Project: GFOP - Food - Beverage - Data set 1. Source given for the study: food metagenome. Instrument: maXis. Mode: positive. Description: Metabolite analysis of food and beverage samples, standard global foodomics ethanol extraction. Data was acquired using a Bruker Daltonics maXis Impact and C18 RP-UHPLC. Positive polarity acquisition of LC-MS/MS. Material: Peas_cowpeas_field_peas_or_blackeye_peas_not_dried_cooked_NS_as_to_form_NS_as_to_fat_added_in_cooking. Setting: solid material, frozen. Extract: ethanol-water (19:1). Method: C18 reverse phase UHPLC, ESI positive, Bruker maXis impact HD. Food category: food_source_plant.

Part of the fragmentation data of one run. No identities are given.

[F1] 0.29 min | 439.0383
96.9213/18
98.9192/9
185.0406/19
203.0518/52
204.0572/4
277.0925/13
365.1051/100
366.1102/17
379.1229/10
381.0804/13

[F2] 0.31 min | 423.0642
185.0421/20
203.0523/65
204.0575/5
365.1051/100
366.1094/15

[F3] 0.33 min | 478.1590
119.0159/100
120.0185/5
121.0109/6
133.0606/21
134.0449/5
136.0422/27
137.0471/4

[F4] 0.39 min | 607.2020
119.0159/38
130.0494/8
136.0423/37
202.0531/8
248.0587/8
265.0850/100
266.0879/11
267.0827/5

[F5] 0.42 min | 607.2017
119.0158/38
130.0502/8
136.0425/35
202.0533/8
248.0581/8
265.0849/100
266.0881/9
267.0836/4

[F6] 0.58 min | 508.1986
120.0806/100
121.0833/8
127.0352/5
145.0487/6
149.0612/7
163.0579/4
166.0852/92
167.0890/10
311.0751/4

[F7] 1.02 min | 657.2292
139.0362/4
146.0618/4
188.0703/100
189.0760/9
205.0492/3
205.0958/39
227.0826/4
249.0610/12
291.0845/4

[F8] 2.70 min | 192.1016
107.0504/7
107.0729/15
108.0793/18
118.0630/4
134.0596/30
135.0443/10
138.0675/4
149.0827/27
150.0916/59
151.0897/5
174.0918/7
181.0756/5
192.1032/100

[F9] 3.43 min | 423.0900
163.0763/23
191.0394/7
191.0706/100
192.0740/12
233.0268/25
423.0899/7

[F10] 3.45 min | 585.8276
70.0644/6
131.0800/23
159.1130/4
185.0929/5
238.1207/4
336.1947/4
350.1853/4
399.7317/4
400.2242/6
448.2546/9
449.7606/4
458.2644/21
458.7712/15
496.2546/8
506.7947/100
507.2920/53
507.7918/19
508.2887/4
513.2759/5

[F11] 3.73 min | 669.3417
136.0727/4
219.1020/7
303.0464/13
540.0018/7
622.0282/100
623.0363/17

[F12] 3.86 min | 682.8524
70.0659/4
127.0385/8
136.0761/11
169.0982/4
177.0542/3
191.0822/6
215.1391/100
216.1401/9
286.1768/9
365.6859/6
447.2206/3
481.7235/4
490.7334/6
491.2359/4
575.7851/3
602.3152/5
